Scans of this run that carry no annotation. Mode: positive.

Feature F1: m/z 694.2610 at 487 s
# Mass	Rel. Int.
694.2676	13
659.2292	14
620.2843	9
581.0818	14
472.1721	34
471.1678	100
413.1282	17
265.1077	27
207.0722	14
171.0694	13

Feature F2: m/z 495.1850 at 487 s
# Mass	Rel. Int.
477.2452	57
413.2806	99
411.2053	69
407.1950	100
398.2562	85
395.2412	59
247.0692	55
231.0545	73
210.1486	96
206.0863	53

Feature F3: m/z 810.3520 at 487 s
# Mass	Rel. Int.
793.2493	44
449.1992	33
413.1304	78
345.1541	75
327.1507	43
259.1107	23
241.1084	49
207.0670	75
155.0756	100
155.0680	56

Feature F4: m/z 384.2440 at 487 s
# Mass	Rel. Int.
343.2031	13
325.2770	18
279.1669	22
273.0969	17
267.2491	34
266.2588	26
266.2484	100
184.1790	15
149.1307	22
100.1124	94

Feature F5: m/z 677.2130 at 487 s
# Mass	Rel. Int.
471.1591	5
266.1113	12
265.1073	100
207.0646	12
149.0298	3
149.0216	7

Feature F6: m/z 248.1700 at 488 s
# Mass	Rel. Int.
221.1236	47
220.1111	82
200.0210	43
189.0910	72
156.0234	56
147.1192	83
128.0684	100
125.0683	86
105.0725	84
105.0655	52

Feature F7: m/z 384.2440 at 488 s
# Mass	Rel. Int.
384.2429	15
288.0563	19
267.2520	16
266.2492	100
200.1681	10
175.0440	9
167.1449	18
149.1274	9
101.0290	10
100.1160	29

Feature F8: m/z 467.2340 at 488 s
# Mass	Rel. Int.
467.2307	100
449.2443	10
427.1571	25
345.0818	10
309.0893	13
277.1975	14
251.0906	17
175.0894	12
172.0571	13
144.9607	13

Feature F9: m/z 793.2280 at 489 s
# Mass	Rel. Int.
793.2387	93
666.3412	18
413.1234	79
277.0911	16
208.0716	22
207.0789	40
207.0641	100
157.0474	12
149.0279	13
149.0174	14

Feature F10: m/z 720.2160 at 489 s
# Mass	Rel. Int.
711.8093	63
701.8167	39
462.0049	29
268.1090	47
266.1176	100
265.1139	30
265.1022	38
208.0789	34
207.0626	30
149.0230	60

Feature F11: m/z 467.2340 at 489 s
# Mass	Rel. Int.
467.2393	100
450.3155	15
416.2197	21
411.1945	31
408.2530	24
407.2151	16
383.8277	20
295.1097	21
268.1093	16
119.0932	17

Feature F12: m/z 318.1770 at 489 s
# Mass	Rel. Int.
277.1701	10
243.1536	7
208.1338	9
208.1250	8
192.1164	8
191.1204	20
191.1066	100
163.1198	9
152.1048	28
134.1061	7

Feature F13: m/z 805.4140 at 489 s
# Mass	Rel. Int.
805.4260	100
783.7030	2
760.2308	3
747.8184	3
713.9364	3
592.8150	2
534.1712	4
377.0806	2
311.1017	2
265.1858	2

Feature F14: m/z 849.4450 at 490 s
# Mass	Rel. Int.
849.4436	100
747.2455	2
740.7231	3
731.3576	2
675.1357	2
656.3344	3
645.3250	2
617.1740	2
265.1040	3
193.1273	3

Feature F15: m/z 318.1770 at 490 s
# Mass	Rel. Int.
290.2112	14
277.1619	13
236.1286	8
208.1345	15
192.1073	16
191.1104	100
191.1015	43
152.1144	9
152.1061	19
152.0992	7

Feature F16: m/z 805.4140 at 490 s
# Mass	Rel. Int.
805.4150	100
784.7549	3
721.3281	4
657.2657	4
629.8634	3
553.1815	3
477.2516	4
210.9954	3
207.0815	5
117.0915	3

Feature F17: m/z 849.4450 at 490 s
# Mass	Rel. Int.
841.0104	30
833.9597	47
736.7290	35
726.8842	45
701.6330	33
701.2571	48
676.4414	100
574.6425	33
151.0815	37
115.0798	28

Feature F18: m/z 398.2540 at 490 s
# Mass	Rel. Int.
327.1418	59
281.1377	10
211.1528	9
210.1497	100
182.1550	44
171.1429	11
129.0551	6
128.0718	56
111.0429	16
100.0772	12

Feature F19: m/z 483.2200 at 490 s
# Mass	Rel. Int.
466.2031	44
387.6510	37
379.2477	45
367.1662	38
321.0206	43
305.0923	46
294.2289	48
265.1044	62
251.1358	36
202.0843	100

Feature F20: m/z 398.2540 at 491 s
# Mass	Rel. Int.
327.1426	75
280.1916	17
252.2314	19
210.1493	100
182.1553	31
153.1285	12
128.0706	53
111.0484	30
111.0405	10
100.0746	13

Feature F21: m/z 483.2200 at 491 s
# Mass	Rel. Int.
447.1851	34
426.1616	100
415.1870	32
379.2384	36
357.1466	51
265.1050	37
249.0689	31
229.0481	31
202.0852	70
197.0806	50

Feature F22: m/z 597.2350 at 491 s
# Mass	Rel. Int.
580.2309	53
563.2842	78
547.8238	100
512.1094	56
453.1913	46
416.1605	66
364.1887	67
191.1519	70
129.1054	63
110.0712	65

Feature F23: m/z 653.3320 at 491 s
# Mass	Rel. Int.
641.2802	43
635.3741	35
612.8513	34
522.2736	35
465.1928	31
413.1248	100
388.1907	30
265.1064	34
261.1519	31
207.0670	40

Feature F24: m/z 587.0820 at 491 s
# Mass	Rel. Int.
558.2681	57
541.1770	76
413.1304	96
355.0970	76
355.0826	59
247.0957	80
225.0663	60
207.0662	51
157.0561	58
149.0231	100

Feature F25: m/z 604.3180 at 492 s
# Mass	Rel. Int.
604.3199	100
588.6172	27
587.1865	16
569.1593	15
544.6801	15
528.2129	15
497.3069	13
413.1216	22
268.1461	17
229.0441	15

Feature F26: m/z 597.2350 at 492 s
# Mass	Rel. Int.
580.3484	57
524.7624	60
359.1570	86
315.1292	100
265.1384	70
265.1227	60
261.0777	72
216.0986	69
124.0559	80
99.0113	52

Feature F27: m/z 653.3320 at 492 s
# Mass	Rel. Int.
613.8666	14
597.2889	21
578.1989	20
525.7791	17
471.1672	16
413.1235	100
355.0832	40
344.6688	25
265.1005	17
207.0632	23

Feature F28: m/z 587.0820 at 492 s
# Mass	Rel. Int.
558.2795	23
413.1251	58
363.1426	26
355.0934	48
305.1099	26
265.1094	43
207.0717	100
207.0626	55
175.0761	24
149.0167	23

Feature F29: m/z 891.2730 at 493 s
# Mass	Rel. Int.
891.2704	100
886.4304	3
873.2281	2
847.4538	3
771.4302	5
770.6185	6
708.3858	2
602.1703	2
527.2971	3
482.2722	3

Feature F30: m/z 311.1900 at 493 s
# Mass	Rel. Int.
294.1665	52
270.1891	100
192.1029	51
191.1073	46
170.0581	46
163.1154	63
144.0903	41
140.0290	54
111.0861	51
95.0553	80

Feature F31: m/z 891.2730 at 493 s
# Mass	Rel. Int.
891.2764	100
883.9221	1
874.7830	2
848.3499	1
827.4071	2
825.2684	1
585.1930	2
553.8996	3
461.1370	2
340.1680	2

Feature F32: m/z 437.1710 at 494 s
# Mass	Rel. Int.
393.2213	35
305.0951	38
264.0952	48
251.1894	44
221.9529	32
207.0662	100
196.1804	72
189.1359	44
133.0752	53
124.0767	39

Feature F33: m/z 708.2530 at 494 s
# Mass	Rel. Int.
697.0059	41
609.1686	70
609.1470	52
585.1346	34
572.2501	45
475.7876	100
423.0703	30
401.0891	29
265.1093	52
236.1182	44

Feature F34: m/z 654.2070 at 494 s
# Mass	Rel. Int.
472.1731	9
471.1821	19
471.1687	49
414.1281	16
413.1288	100
355.0815	14
265.1194	14
207.0757	10
207.0644	10
149.0264	11

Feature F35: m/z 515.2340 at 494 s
# Mass	Rel. Int.
515.2280	100
472.2514	9
471.1973	40
454.3050	8
433.2047	22
393.1473	9
267.1496	9
171.0719	10
150.1026	8
145.0511	11

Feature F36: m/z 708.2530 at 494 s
# Mass	Rel. Int.
663.8167	56
609.1645	100
585.9703	25
556.0696	27
505.2552	33
497.0895	27
434.1874	36
400.1978	45
288.1625	33
149.0606	24

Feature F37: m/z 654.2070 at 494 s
# Mass	Rel. Int.
619.1823	24
472.1741	21
471.1682	100
414.1312	15
413.1236	85
375.4211	25
355.0830	19
265.1173	16
265.1017	16
207.0682	20

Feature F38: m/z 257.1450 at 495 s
# Mass	Rel. Int.
166.1414	31
165.1271	100
147.1192	54
137.1394	36
137.1309	60
123.1155	56
123.0874	31
107.0882	44
95.0901	26
95.0847	52

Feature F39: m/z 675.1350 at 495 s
# Mass	Rel. Int.
612.2531	54
562.9604	100
511.1524	75
476.2455	40
471.1751	43
469.0754	68
411.0442	71
366.0345	53
207.0694	66
87.0502	60

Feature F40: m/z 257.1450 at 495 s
# Mass	Rel. Int.
166.1304	27
165.1298	100
147.1225	26
147.1159	29
137.1396	58
137.1319	68
119.0896	44
109.1036	30
107.0907	28
95.0881	65

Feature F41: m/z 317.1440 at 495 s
# Mass	Rel. Int.
290.2196	14
289.1900	16
277.1690	32
262.1168	12
262.1077	14
261.1109	100
258.1973	12
173.1338	15
147.1177	13
121.1038	13

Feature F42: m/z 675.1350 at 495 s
# Mass	Rel. Int.
667.8100	28
657.3619	74
524.1373	28
517.2266	32
511.1649	39
469.0783	100
313.1984	29
245.1138	37
207.0714	33
165.0637	27

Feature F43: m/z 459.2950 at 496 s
# Mass	Rel. Int.
397.2952	73
348.1149	66
322.2236	84
322.1468	73
303.1296	53
202.1364	67
147.0815	54
109.0691	52
106.0563	100
89.0636	91

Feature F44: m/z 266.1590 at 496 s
# Mass	Rel. Int.
251.1658	100
237.1618	60
223.1349	52
197.1462	39
149.0195	51
135.1189	38
121.1034	36
109.1010	45
105.0723	61
93.0746	72

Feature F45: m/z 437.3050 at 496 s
# Mass	Rel. Int.
437.3068	6
393.2209	7
284.2029	7
211.1606	21
211.1535	7
210.1876	26
210.1611	34
210.1495	100
128.0692	20
111.0451	15

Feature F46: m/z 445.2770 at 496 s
# Mass	Rel. Int.
427.2162	21
409.2612	14
405.2285	11
331.1235	12
318.2125	12
282.2429	100
162.0978	10
159.1171	15
150.0967	11
109.1065	11

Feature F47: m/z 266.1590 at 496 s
# Mass	Rel. Int.
238.1526	67
208.1177	100
149.0289	68
145.0719	63
141.0690	58
121.1042	58
121.0727	54
119.0869	59
109.1039	84
95.0930	60

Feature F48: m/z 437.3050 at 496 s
# Mass	Rel. Int.
437.2999	13
397.1648	6
394.1915	7
211.1927	6
210.1880	26
210.1599	37
210.1489	100
128.0752	25
128.0676	7
111.0466	8

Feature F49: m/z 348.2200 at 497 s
# Mass	Rel. Int.
348.2184	63
331.2857	72
274.0468	72
267.1280	88
266.1188	71
238.1172	74
184.1278	96
184.0484	91
171.1214	66
145.1069	100

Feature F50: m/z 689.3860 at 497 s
# Mass	Rel. Int.
644.2131	55
643.1328	63
635.3745	56
552.1028	71
543.3387	47
540.1536	56
539.6086	100
451.2116	64
413.1983	45
353.2698	49

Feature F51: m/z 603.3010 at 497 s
# Mass	Rel. Int.
603.3082	64
587.1897	20
584.4564	28
551.3323	22
541.1768	27
449.2888	24
413.1246	100
401.3032	24
271.1783	35
201.1325	20

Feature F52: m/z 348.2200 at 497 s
# Mass	Rel. Int.
307.1144	31
299.1313	28
257.1786	28
231.1314	55
210.0186	49
195.1918	100
169.0995	39
168.0984	41
124.0151	28
123.0839	28

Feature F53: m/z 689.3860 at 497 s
# Mass	Rel. Int.
680.7360	54
671.2108	59
648.4265	49
593.5979	99
453.1149	73
443.2012	46
421.1277	100
412.2074	56
411.1993	61
405.1891	68

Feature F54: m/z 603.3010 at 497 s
# Mass	Rel. Int.
603.2945	100
595.3254	18
563.1848	16
562.1705	14
540.8034	13
442.2432	14
416.1052	27
412.1309	16
409.1784	14
207.0641	22

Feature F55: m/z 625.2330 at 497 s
# Mass	Rel. Int.
623.3268	21
579.1805	18
539.2216	71
539.2025	30
453.1917	39
453.1763	45
367.1379	100
281.0994	31
229.1466	31
229.0999	19

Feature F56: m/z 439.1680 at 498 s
# Mass	Rel. Int.
411.1682	34
399.1487	50
395.2215	33
380.1365	31
379.2538	36
379.1763	100
357.1733	51
226.1708	31
219.1110	35
95.0918	66

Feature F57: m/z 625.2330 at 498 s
# Mass	Rel. Int.
554.6737	18
539.2224	46
453.1737	67
443.2654	23
367.1298	100
281.1002	18
265.1122	24
242.2618	23
207.0770	25
157.0538	23

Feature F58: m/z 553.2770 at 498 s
# Mass	Rel. Int.
553.2806	100
509.2181	48
472.1518	21
387.1242	20
373.2461	39
373.2261	55
304.1750	17
262.0752	21
149.0275	20
140.0737	16

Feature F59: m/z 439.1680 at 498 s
# Mass	Rel. Int.
397.7236	72
393.2085	67
379.1737	94
359.2553	86
357.2517	100
357.0172	80
292.2152	72
271.0663	75
195.1369	65
189.1270	93

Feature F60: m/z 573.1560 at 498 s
# Mass	Rel. Int.
517.2431	17
498.2670	21
395.0829	37
256.1160	21
230.0547	18
229.0564	79
229.0452	100
171.0050	22
149.0187	23
100.1135	20

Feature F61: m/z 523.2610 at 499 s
# Mass	Rel. Int.
523.2542	100
483.3162	27
482.2569	17
478.1992	14
412.1539	13
378.1221	13
329.1779	20
317.1159	21
229.0422	32
91.0563	14

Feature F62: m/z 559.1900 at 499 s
# Mass	Rel. Int.
550.8124	15
516.2368	40
515.2487	16
515.2253	100
499.2882	12
495.9977	24
484.0682	11
418.2050	12
399.7980	19
195.0429	11

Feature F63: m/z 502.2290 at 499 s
# Mass	Rel. Int.
467.2083	89
461.2142	56
461.0252	58
455.2386	100
438.2800	94
430.2653	56
389.2341	52
370.1891	59
338.1141	52
186.0815	52

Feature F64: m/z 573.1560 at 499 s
# Mass	Rel. Int.
407.1494	25
395.0723	40
393.1237	35
385.1583	26
229.0538	100
229.0426	73
208.0705	26
207.0671	27
112.1166	20
100.1144	40

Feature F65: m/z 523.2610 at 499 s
# Mass	Rel. Int.
523.2635	100
505.3257	25
487.1971	20
435.2125	20
361.1776	25
341.0955	25
297.1662	20
268.2072	19
261.1408	23
207.0782	30

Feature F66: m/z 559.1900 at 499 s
# Mass	Rel. Int.
519.2451	17
518.2763	23
516.2544	17
516.2329	36
515.2421	49
515.2245	100
513.2901	27
402.1562	18
265.1081	19
114.0661	19

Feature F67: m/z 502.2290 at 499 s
# Mass	Rel. Int.
502.2227	87
482.2101	35
365.2374	76
339.1219	45
324.1925	39
231.1425	50
219.0822	64
207.0646	34
189.1714	40
136.0722	100

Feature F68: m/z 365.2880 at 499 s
# Mass	Rel. Int.
284.1459	18
266.2142	19
237.0749	13
167.1280	19
166.1233	100
138.1283	26
137.0670	10
125.0965	13
121.1047	11
100.1116	19

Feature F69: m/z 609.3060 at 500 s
# Mass	Rel. Int.
569.3497	58
569.2455	60
563.3336	43
457.2471	65
402.8149	50
354.1528	40
305.0988	49
238.1473	40
229.0494	100
131.0924	46

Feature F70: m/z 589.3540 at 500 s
# Mass	Rel. Int.
545.2792	51
489.3256	48
437.2216	40
432.2313	49
391.1826	100
258.1397	50
207.0721	54
203.1020	58
139.0141	54
115.0761	40

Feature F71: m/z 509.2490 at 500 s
# Mass	Rel. Int.
509.2533	100
469.2461	24
444.7613	15
410.1695	18
406.2465	16
380.2090	25
265.0173	16
263.1810	24
180.1183	18
83.0926	16

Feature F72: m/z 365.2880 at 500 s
# Mass	Rel. Int.
348.2582	12
284.1499	12
265.2318	30
207.0884	15
167.1267	10
166.1257	100
135.0508	9
123.1247	9
100.1193	10
100.1132	16

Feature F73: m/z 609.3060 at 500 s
# Mass	Rel. Int.
609.3070	100
591.2998	13
578.2343	7
574.3400	8
522.1880	7
408.1877	8
354.2019	14
265.1031	13
257.1244	14
229.0554	8

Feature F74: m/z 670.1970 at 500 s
# Mass	Rel. Int.
629.3130	54
604.6572	66
442.1963	48
419.1611	56
278.0912	100
264.1751	60
227.1411	47
191.1452	81
112.1210	51
87.0439	49

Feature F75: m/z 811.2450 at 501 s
# Mass	Rel. Int.
793.2689	46
620.1768	54
619.1783	77
471.1745	53
471.1581	54
413.1234	86
363.1261	46
265.1166	67
265.1037	82
207.0650	100

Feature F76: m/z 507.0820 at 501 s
# Mass	Rel. Int.
467.2421	33
435.2435	29
408.1909	24
405.2994	24
400.7016	31
265.1196	38
265.1041	100
208.0682	27
205.0857	26
189.0617	25

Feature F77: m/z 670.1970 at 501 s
# Mass	Rel. Int.
661.3788	33
660.6024	58
576.7592	31
548.8062	36
473.1736	35
334.1890	34
313.1745	37
133.0844	29
103.0412	100
99.9939	46

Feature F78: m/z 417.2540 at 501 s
# Mass	Rel. Int.
377.2103	74
376.2146	73
336.0830	71
330.1551	59
297.2995	86
273.1598	100
263.1233	63
215.1912	70
183.0361	64
135.0844	56

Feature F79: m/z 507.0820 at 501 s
# Mass	Rel. Int.
317.1169	34
305.1086	67
265.1132	43
226.1853	53
223.0972	33
208.1685	37
207.0625	75
149.0257	38
147.0868	52
121.0695	100

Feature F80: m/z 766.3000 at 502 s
# Mass	Rel. Int.
766.3047	100
759.3960	4
723.3182	3
679.1793	3
658.3723	5
580.8212	3
566.3093	3
363.2118	3
275.0783	3
267.1194	3

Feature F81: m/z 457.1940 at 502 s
# Mass	Rel. Int.
440.2781	32
439.2556	26
413.2133	45
375.2654	23
331.1171	100
256.1473	23
183.0966	41
167.1017	23
149.0300	61
149.0209	26

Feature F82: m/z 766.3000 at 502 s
# Mass	Rel. Int.
766.3103	100
757.3469	3
722.2554	3
667.4281	10
659.2642	3
534.1837	4
497.7707	3
472.2564	4
398.2015	4
247.1049	6

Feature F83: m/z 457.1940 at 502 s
# Mass	Rel. Int.
417.2048	45
331.1311	33
331.1189	100
282.7271	36
197.1235	52
196.1270	42
183.0979	68
170.1603	32
149.0185	33
131.0944	29

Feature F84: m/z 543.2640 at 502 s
# Mass	Rel. Int.
491.2978	47
468.2468	100
458.3383	50
437.1801	46
337.1811	49
305.1031	48
222.1047	60
112.1199	54
105.0700	57
89.0580	39

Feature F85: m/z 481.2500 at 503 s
# Mass	Rel. Int.
419.2638	66
352.9987	51
320.1982	54
296.9790	100
289.1542	46
230.1232	49
229.0579	47
221.1303	44
193.9223	46
121.0984	64

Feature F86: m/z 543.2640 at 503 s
# Mass	Rel. Int.
543.2559	100
502.2923	13
483.3233	14
461.2159	13
427.1922	19
333.0998	12
209.0808	15
133.0921	12
109.1058	17
99.0822	13

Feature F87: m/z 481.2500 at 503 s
# Mass	Rel. Int.
449.2635	44
439.2174	40
435.1973	43
333.2433	61
319.2881	38
201.1694	40
199.1376	60
195.1517	40
155.1184	86
135.1235	100

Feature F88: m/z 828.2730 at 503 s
# Mass	Rel. Int.
819.8615	24
792.5392	39
620.1866	34
619.1813	100
587.1852	28
457.1201	38
413.1135	38
207.0772	78
207.0613	24
149.0258	30

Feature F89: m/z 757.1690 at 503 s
# Mass	Rel. Int.
757.1753	100
740.2960	2
716.3499	2
659.1486	2
602.1301	3
413.1163	4
342.0349	3
230.0553	3
229.0500	13
207.0650	3

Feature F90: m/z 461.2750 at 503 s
# Mass	Rel. Int.
421.2136	79
396.3076	100
388.2942	95
385.1150	89
382.1900	71
362.1745	66
339.1092	66
333.1634	68
327.1380	73
235.1028	77

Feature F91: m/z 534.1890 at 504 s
# Mass	Rel. Int.
322.1826	74
310.1490	73
310.1365	53
288.1573	62
265.1156	100
265.1026	58
157.0576	39
138.0951	45
127.0774	46
111.0814	40

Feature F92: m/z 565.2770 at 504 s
# Mass	Rel. Int.
535.3278	98
452.2404	96
403.2130	76
403.1649	76
333.1495	98
258.1233	95
257.1318	100
177.1295	96
163.0774	71
147.0792	67

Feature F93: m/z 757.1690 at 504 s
# Mass	Rel. Int.
667.9013	23
591.1755	22
431.2500	17
414.1302	20
355.0793	24
345.0576	22
255.1400	16
229.0629	26
229.0472	100
207.0647	17

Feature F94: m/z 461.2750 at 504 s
# Mass	Rel. Int.
443.2433	38
397.2042	43
380.2133	47
371.3031	37
297.1092	44
255.0916	36
224.1317	39
207.0726	100
205.1193	34
179.0961	42

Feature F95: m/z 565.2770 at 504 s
# Mass	Rel. Int.
565.2712	100
534.7902	27
531.5963	28
484.3205	20
412.2029	28
401.3313	23
333.9984	18
320.9380	19
257.1242	22
247.1348	22

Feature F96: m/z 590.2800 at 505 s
# Mass	Rel. Int.
573.4415	66
573.2457	66
572.1947	71
549.2858	77
461.9718	65
331.2353	100
313.2833	84
290.2170	71
153.0999	63
149.0269	89

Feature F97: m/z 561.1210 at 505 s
# Mass	Rel. Int.
517.2437	4
395.1202	2
339.0884	6
207.0775	5
171.0543	3
171.0437	3
157.1259	4
150.0285	7
149.0252	100
121.0265	3

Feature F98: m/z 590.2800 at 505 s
# Mass	Rel. Int.
533.1785	87
408.1989	45
367.1524	65
341.0007	47
271.1653	72
248.1012	72
220.0999	51
159.1264	64
126.0962	48
116.1166	100

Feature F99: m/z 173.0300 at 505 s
# Mass	Rel. Int.
143.0842	11
141.0730	17
128.0630	29
127.0522	11
115.0558	17
105.0373	100
105.0290	20
91.0559	14
77.0432	19
77.0371	25

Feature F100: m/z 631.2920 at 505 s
# Mass	Rel. Int.
476.5446	60
419.1035	48
399.2282	100
344.1408	92
343.1253	70
321.1628	49
297.1467	52
286.0994	55
275.1202	48
207.0636	97

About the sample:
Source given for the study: cover crops
Preparation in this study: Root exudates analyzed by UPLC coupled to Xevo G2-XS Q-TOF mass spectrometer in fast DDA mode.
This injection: material: root exudate
Project: CoverCrop RootExudates LCMS/MS DDA
Tags: cover crops
Repository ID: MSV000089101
